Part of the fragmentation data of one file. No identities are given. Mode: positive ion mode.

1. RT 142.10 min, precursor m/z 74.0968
Peak	m/z	int
1	44.0500	29
2	45.0577	5
3	46.0654	100
4	74.0964	22

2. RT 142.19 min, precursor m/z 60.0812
Peak	m/z	int
1	43.0182	3
2	43.0293	2
3	44.0499	100
4	45.0578	25
5	60.0814	13

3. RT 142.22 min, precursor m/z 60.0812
Peak	m/z	int
1	42.0344	3
2	43.0179	3
3	44.0499	100
4	45.0579	46
5	60.0812	16

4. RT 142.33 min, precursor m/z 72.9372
Peak	m/z	int
1	41.0383	5
2	42.0338	4
3	44.0145	3
4	44.0513	11
5	44.9961	3
6	45.0347	11
7	55.9344	88
8	58.0612	9
9	70.0645	2
10	71.0688	3
11	72.9366	100

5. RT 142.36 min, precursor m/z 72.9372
Peak	m/z	int
1	42.0344	12
2	43.0170	8
3	44.0497	5
4	45.0342	52
5	46.0639	4
6	55.9352	100
7	58.0645	6
8	72.9369	69

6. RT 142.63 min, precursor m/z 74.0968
Peak	m/z	int
1	44.0498	25
2	45.0576	6
3	46.0655	100
4	74.0960	16

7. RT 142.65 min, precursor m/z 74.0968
Peak	m/z	int
1	44.0498	41
2	46.0655	100
3	74.0963	18

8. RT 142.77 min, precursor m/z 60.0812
Peak	m/z	int
1	42.0356	3
2	43.0419	3
3	44.0501	100
4	45.0579	26
5	60.0810	11

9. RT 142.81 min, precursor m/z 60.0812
Peak	m/z	int
1	42.0355	3
2	43.0181	9
3	43.0287	10
4	44.0498	100
5	45.0575	31
6	60.0812	20

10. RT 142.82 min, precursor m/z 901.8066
Peak	m/z	int
1	263.2374	5
2	289.2510	5
3	577.5181	13
4	578.5203	29
5	599.5035	25
6	600.5056	52
7	601.5153	24
8	602.5214	54
9	603.5314	53
10	604.5366	93
11	605.5432	11
12	606.5496	4
13	627.5339	10
14	628.5377	22
15	866.7696	4
16	884.7762	31
17	885.7787	6
18	901.8021	100

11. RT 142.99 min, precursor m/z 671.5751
Peak	m/z	int
1	46.0641	1
2	58.0682	1
3	115.9604	1
4	123.1130	1
5	135.1165	2
6	145.0471	2
7	303.2247	20
8	304.2324	3
9	304.8512	1
10	342.0127	1
11	381.3084	1
12	467.3384	1
13	476.6729	1
14	512.9526	1
15	570.1333	1
16	629.9512	1
17	653.2899	1
18	671.5718	100

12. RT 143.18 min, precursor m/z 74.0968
Peak	m/z	int
1	44.0500	34
2	45.0573	6
3	46.0654	100
4	74.0962	19

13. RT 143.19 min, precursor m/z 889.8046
Peak	m/z	int
1	69.0265	4
2	69.0707	9
3	91.0515	3
4	95.0851	4
5	251.2355	3
6	263.2347	8
7	575.4918	3
8	576.5039	4
9	589.5166	36
10	590.5209	100
11	591.5297	24
12	592.5349	24
13	601.5186	18
14	602.5187	42
15	603.5319	17
16	604.5333	27
17	872.7773	12
18	889.8000	44

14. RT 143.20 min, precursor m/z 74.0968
Peak	m/z	int
1	44.0501	38
2	45.0577	6
3	46.0655	100
4	74.0959	12

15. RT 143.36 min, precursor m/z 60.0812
Peak	m/z	int
1	43.0183	5
2	43.0293	3
3	44.0499	100
4	45.0572	22
5	60.0810	21

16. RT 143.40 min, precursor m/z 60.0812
Peak	m/z	int
1	42.0341	4
2	43.0186	7
3	44.0499	100
4	45.0577	17
5	60.0810	17

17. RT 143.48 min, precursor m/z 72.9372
Peak	m/z	int
1	42.0343	3
2	43.0187	6
3	43.0349	9
4	44.9974	20
5	45.0339	10
6	45.0541	9
7	55.0179	12
8	55.9344	88
9	56.0490	4
10	72.9368	100

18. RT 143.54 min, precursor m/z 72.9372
Peak	m/z	int
1	41.0405	6
2	42.0335	6
3	44.0493	3
4	45.0336	23
5	55.9345	100
6	55.9549	5
7	72.9372	83

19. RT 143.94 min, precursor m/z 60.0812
Peak	m/z	int
1	43.0181	24
2	44.0498	100
3	45.0578	38
4	60.0812	19

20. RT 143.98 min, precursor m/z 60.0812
Peak	m/z	int
1	42.0345	2
2	43.0179	6
3	44.0498	100
4	45.0576	23
5	60.0813	9

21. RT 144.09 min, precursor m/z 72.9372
Peak	m/z	int
1	41.0385	7
2	42.0337	9
3	43.0180	11
4	43.0375	3
5	44.0126	3
6	44.0503	9
7	45.0343	19
8	55.9345	100
9	72.9370	75

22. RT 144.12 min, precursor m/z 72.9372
Peak	m/z	int
1	43.0170	6
2	44.0129	7
3	44.0503	8
4	44.9970	8
5	45.0339	21
6	45.0586	4
7	46.0656	15
8	55.9347	92
9	56.0485	8
10	72.9369	100

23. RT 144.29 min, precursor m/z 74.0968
Peak	m/z	int
1	44.0499	35
2	45.0574	5
3	46.0654	100
4	74.0966	18

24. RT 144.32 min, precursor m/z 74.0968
Peak	m/z	int
1	44.0500	29
2	45.0577	12
3	46.0656	100
4	74.0967	17

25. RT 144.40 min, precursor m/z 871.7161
Peak	m/z	int
1	85.0997	1
2	557.0065	1
3	642.5082	1
4	738.8655	1
5	871.7145	100

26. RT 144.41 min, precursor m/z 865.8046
Peak	m/z	int
1	184.1766	2
2	261.2213	2
3	327.2895	1
4	483.3463	4
5	494.0618	1
6	551.5096	5
7	553.5093	1
8	553.7256	2
9	577.5197	1
10	578.5212	5
11	579.3616	1
12	756.5645	2
13	798.5870	1
14	817.1181	1
15	820.6617	1
16	833.9800	2
17	865.8016	100

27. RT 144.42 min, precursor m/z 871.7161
Peak	m/z	int
1	46.0647	1
2	575.4967	1
3	611.5455	1
4	692.5904	1
5	871.7150	100

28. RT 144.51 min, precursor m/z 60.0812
Peak	m/z	int
1	41.0389	3
2	43.0175	10
3	44.0498	100
4	44.9941	3
5	45.0577	39
6	60.0813	15

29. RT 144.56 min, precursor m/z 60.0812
Peak	m/z	int
1	43.0189	3
2	44.0499	100
3	45.0575	27
4	60.0807	16

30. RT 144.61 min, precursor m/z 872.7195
Peak	m/z	int
1	40.9606	1
2	321.2402	1
3	357.9047	1
4	448.9698	1
5	568.1714	1
6	573.4838	1
7	573.5399	1
8	599.4971	1
9	607.3811	1
10	616.4812	1
11	827.6450	1
12	872.7170	100

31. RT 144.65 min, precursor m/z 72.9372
Peak	m/z	int
1	41.0391	9
2	42.0334	9
3	42.9998	4
4	43.1261	2
5	44.9967	9
6	45.0331	12
7	55.9343	70
8	72.9372	100

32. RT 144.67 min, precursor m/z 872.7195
Peak	m/z	int
1	71.0854	1
2	167.0677	3
3	221.0254	1
4	287.1401	2
5	311.2589	2
6	338.1423	1
7	553.2293	1
8	573.4594	1
9	575.5070	1
10	602.5047	1
11	605.5383	1
12	653.7872	1
13	681.9135	1
14	710.9296	1
15	810.6524	1
16	840.8127	1
17	855.7283	1
18	872.7172	100

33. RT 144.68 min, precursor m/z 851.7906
Peak	m/z	int
1	550.4899	2
2	551.5032	25
3	552.5066	49
4	553.5089	3
5	577.5188	42
6	578.5227	100
7	579.5239	8
8	851.7882	22

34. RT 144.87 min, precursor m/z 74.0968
Peak	m/z	int
1	44.0500	45
2	45.0577	7
3	46.0655	100
4	58.0653	3
5	74.0963	28

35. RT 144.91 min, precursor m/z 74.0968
Peak	m/z	int
1	44.0499	23
2	45.0574	8
3	46.0656	100
4	74.0964	17

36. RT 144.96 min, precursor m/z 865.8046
Peak	m/z	int
1	129.1019	2
2	313.2682	1
3	519.8827	1
4	551.5186	1
5	552.5007	2
6	566.4760	3
7	578.5060	1
8	587.4509	1
9	591.5042	1
10	592.4882	2
11	603.0684	1
12	605.5470	1
13	661.7914	1
14	694.0568	1
15	752.6008	2
16	797.6851	2
17	834.4072	1
18	865.8022	100

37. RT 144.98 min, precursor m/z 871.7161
Peak	m/z	int
1	282.2747	1
2	299.1347	1
3	486.3849	1
4	600.4984	2
5	678.3528	1
6	871.7136	100

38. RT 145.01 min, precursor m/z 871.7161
Peak	m/z	int
1	131.1730	1
2	197.0829	1
3	448.7548	1
4	614.4577	1
5	691.6261	1
6	869.6815	1
7	871.7133	100

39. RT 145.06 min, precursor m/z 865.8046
Peak	m/z	int
1	109.1000	4
2	110.0726	6
3	124.9702	2
4	271.2824	2
5	383.2027	3
6	387.2139	2
7	495.2030	4
8	550.4379	2
9	551.5016	3
10	552.5036	4
11	553.5082	2
12	565.4744	2
13	578.5168	3
14	651.3979	3
15	706.6753	2
16	722.5771	2
17	746.9695	3
18	865.8014	100

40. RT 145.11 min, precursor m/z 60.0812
Peak	m/z	int
1	42.0334	2
2	43.0178	9
3	44.0498	100
4	45.0577	38
5	60.0807	17

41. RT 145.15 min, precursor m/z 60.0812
Peak	m/z	int
1	43.0175	4
2	44.0501	100
3	45.0580	34
4	60.0815	11

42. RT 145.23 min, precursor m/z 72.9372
Peak	m/z	int
1	42.0352	1
2	43.0173	4
3	45.0338	18
4	55.9345	39
5	56.0483	5
6	56.6039	1
7	57.0579	3
8	69.9372	4
9	72.9372	100

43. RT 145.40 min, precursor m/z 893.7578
Peak	m/z	int
1	43.0279	1
2	60.0556	1
3	60.0813	25
4	81.0713	1
5	228.9652	1
6	247.2410	1
7	272.9388	1
8	551.5040	3
9	577.5154	4
10	578.5176	1
11	602.5162	1
12	611.4933	1
13	621.7772	1
14	623.5051	2
15	834.7439	1
16	847.7063	1
17	877.1036	1
18	893.7528	100

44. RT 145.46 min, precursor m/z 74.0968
Peak	m/z	int
1	44.0500	23
2	45.0578	3
3	46.0655	100
4	74.0966	18

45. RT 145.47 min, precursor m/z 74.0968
Peak	m/z	int
1	44.0499	39
2	45.0574	2
3	46.0655	100
4	74.0968	17

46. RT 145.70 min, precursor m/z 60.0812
Peak	m/z	int
1	43.0182	4
2	44.0499	100
3	45.0578	30
4	60.0811	19

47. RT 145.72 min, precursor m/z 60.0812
Peak	m/z	int
1	43.0180	5
2	44.0501	100
3	45.0574	22
4	60.0812	8

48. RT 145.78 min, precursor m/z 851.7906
Peak	m/z	int
1	71.0861	2
2	549.4878	4
3	550.4899	9
4	551.5032	32
5	552.5054	59
6	553.5104	5
7	577.5182	43
8	578.5211	100
9	579.5257	10
10	580.5366	3
11	606.5526	5
12	851.7876	25

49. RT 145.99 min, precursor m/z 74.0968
Peak	m/z	int
1	44.0501	23
2	45.0576	4
3	46.0655	100
4	74.0966	25

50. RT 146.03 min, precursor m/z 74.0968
Peak	m/z	int
1	44.0500	33
2	45.0575	5
3	46.0655	100
4	74.0965	21

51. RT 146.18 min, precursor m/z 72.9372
Peak	m/z	int
1	41.0395	9
2	42.0338	3
3	43.0175	9
4	43.0310	11
5	43.0536	6
6	44.0141	17
7	44.9971	2
8	45.0335	11
9	53.9389	2
10	55.0539	3
11	55.9352	77
12	57.0580	5
13	72.9369	100

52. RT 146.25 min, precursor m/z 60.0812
Peak	m/z	int
1	43.0186	4
2	43.0298	3
3	44.0499	100
4	45.0577	32
5	60.0812	9

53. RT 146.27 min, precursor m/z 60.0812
Peak	m/z	int
1	41.0402	2
2	43.0185	8
3	44.0500	100
4	45.0576	27
5	60.0815	18

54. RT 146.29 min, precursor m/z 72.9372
Peak	m/z	int
1	43.0179	5
2	44.0131	2
3	44.0498	6
4	45.0339	16
5	46.0659	2
6	55.9344	83
7	57.0438	3
8	58.0411	3
9	72.9368	100

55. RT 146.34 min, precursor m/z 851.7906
Peak	m/z	int
1	109.1009	2
2	239.2360	2
3	549.4850	6
4	550.4910	11
5	551.5008	36
6	552.5058	55
7	553.5131	7
8	577.5175	43
9	578.5204	100
10	579.5242	13
11	580.5375	7
12	606.5501	5
13	851.7863	21

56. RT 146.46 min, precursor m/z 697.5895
Peak	m/z	int
1	95.0877	1
2	119.0861	1
3	161.1281	1
4	205.1992	1
5	282.2775	1
6	329.2439	11
7	330.2460	1
8	568.3683	1
9	637.3019	2
10	697.5879	100

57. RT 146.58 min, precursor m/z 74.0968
Peak	m/z	int
1	44.0501	23
2	45.0579	9
3	46.0654	100
4	74.0970	17

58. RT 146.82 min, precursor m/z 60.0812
Peak	m/z	int
1	42.0339	8
2	43.0179	5
3	44.0499	100
4	45.0578	29
5	60.0816	18

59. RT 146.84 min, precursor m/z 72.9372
Peak	m/z	int
1	41.0376	8
2	43.0181	7
3	43.0374	11
4	44.0146	3
5	44.0503	3
6	45.0343	32
7	55.0532	4
8	55.9345	84
9	72.9369	100

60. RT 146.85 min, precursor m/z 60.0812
Peak	m/z	int
1	43.0294	2
2	44.0499	100
3	45.0575	26
4	60.0815	21

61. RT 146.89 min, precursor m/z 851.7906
Peak	m/z	int
1	46.0656	4
2	57.0689	2
3	83.0854	4
4	109.0997	2
5	239.2347	2
6	314.2810	3
7	524.4642	3
8	549.4864	6
9	550.4888	13
10	551.5019	31
11	552.5056	59
12	553.5074	5
13	577.5173	44
14	578.5216	100
15	579.5263	8
16	580.5355	10
17	606.5532	4
18	851.7852	29

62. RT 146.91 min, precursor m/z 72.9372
Peak	m/z	int
1	41.0396	6
2	42.0326	2
3	43.0176	14
4	44.0134	4
5	45.0152	5
6	45.0330	7
7	55.9343	66
8	56.1859	2
9	71.0471	3
10	72.9366	100

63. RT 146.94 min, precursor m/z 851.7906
Peak	m/z	int
1	265.2494	2
2	314.2753	3
3	549.4813	8
4	550.4897	11
5	551.5021	35
6	552.5059	60
7	553.5075	6
8	577.5168	54
9	578.5216	100
10	579.5249	14
11	580.5350	8
12	605.5532	3
13	606.5534	5
14	851.7868	26

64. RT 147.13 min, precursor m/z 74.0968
Peak	m/z	int
1	44.0501	42
2	45.0575	6
3	46.0656	100
4	74.0963	12

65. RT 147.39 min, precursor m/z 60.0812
Peak	m/z	int
1	42.0340	3
2	43.0176	7
3	44.0499	100
4	45.0576	22
5	60.0813	13

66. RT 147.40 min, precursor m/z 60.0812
Peak	m/z	int
1	43.0177	7
2	44.0501	100
3	45.0576	45
4	60.0808	18

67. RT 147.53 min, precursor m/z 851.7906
Peak	m/z	int
1	163.1434	2
2	256.2632	2
3	265.2527	2
4	266.2534	3
5	313.2709	4
6	314.2761	3
7	549.4860	7
8	550.4905	12
9	551.5005	29
10	552.5055	62
11	553.5023	2
12	577.5190	50
13	578.5211	100
14	579.5264	14
15	580.5372	7
16	606.5468	4
17	834.7606	3
18	851.7822	21

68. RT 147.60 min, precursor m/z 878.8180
Peak	m/z	int
1	46.0655	100
2	47.0682	2
3	577.5171	4
4	578.5203	15
5	579.5250	16
6	604.5381	7
7	605.5425	11
8	878.8103	14

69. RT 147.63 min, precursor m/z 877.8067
Peak	m/z	int
1	45.0457	3
2	46.0655	22
3	265.2542	3
4	577.5166	53
5	578.5203	100
6	579.5256	6
7	603.5328	23
8	604.5361	59
9	605.5402	7
10	860.7742	2
11	877.8041	32

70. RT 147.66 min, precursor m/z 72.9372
Peak	m/z	int
1	41.0392	11
2	41.3058	9
3	43.0171	10
4	44.0121	8
5	44.0504	12
6	45.0345	53
7	55.0175	6
8	55.0550	5
9	55.9345	79
10	56.0130	6
11	56.0491	11
12	56.3217	2
13	72.9378	100

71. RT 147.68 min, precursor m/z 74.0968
Peak	m/z	int
1	44.0498	37
2	45.0578	5
3	46.0655	100
4	74.0967	19

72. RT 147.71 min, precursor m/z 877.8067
Peak	m/z	int
1	46.0657	10
2	71.0866	2
3	265.2515	3
4	266.2527	2
5	577.5175	48
6	578.5219	100
7	579.5243	9
8	603.5314	23
9	604.5363	61
10	605.5406	6
11	860.7658	2
12	877.8024	34

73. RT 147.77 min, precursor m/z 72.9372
Peak	m/z	int
1	41.0396	3
2	42.0336	3
3	43.0166	3
4	44.0495	7
5	45.0336	15
6	55.9348	100
7	56.0495	5
8	57.0581	5
9	72.9371	73

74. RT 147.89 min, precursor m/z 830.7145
Peak	m/z	int
1	126.1336	1
2	135.0798	3
3	151.0743	1
4	159.0788	1
5	167.0718	1
6	175.1093	2
7	205.1213	1
8	299.1279	1
9	397.3512	1
10	400.3690	12
11	401.3742	1
12	415.3558	3
13	431.3470	1
14	551.3980	1
15	563.4109	1
16	564.4111	2
17	771.4539	1
18	830.7124	100

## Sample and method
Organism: Homo sapiens
Mass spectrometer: 6545 Q-TOF LC/MS
Study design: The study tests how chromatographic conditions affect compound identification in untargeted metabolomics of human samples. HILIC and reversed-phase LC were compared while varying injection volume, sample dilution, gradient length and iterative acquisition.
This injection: dose: 40 uL injection
Dataset: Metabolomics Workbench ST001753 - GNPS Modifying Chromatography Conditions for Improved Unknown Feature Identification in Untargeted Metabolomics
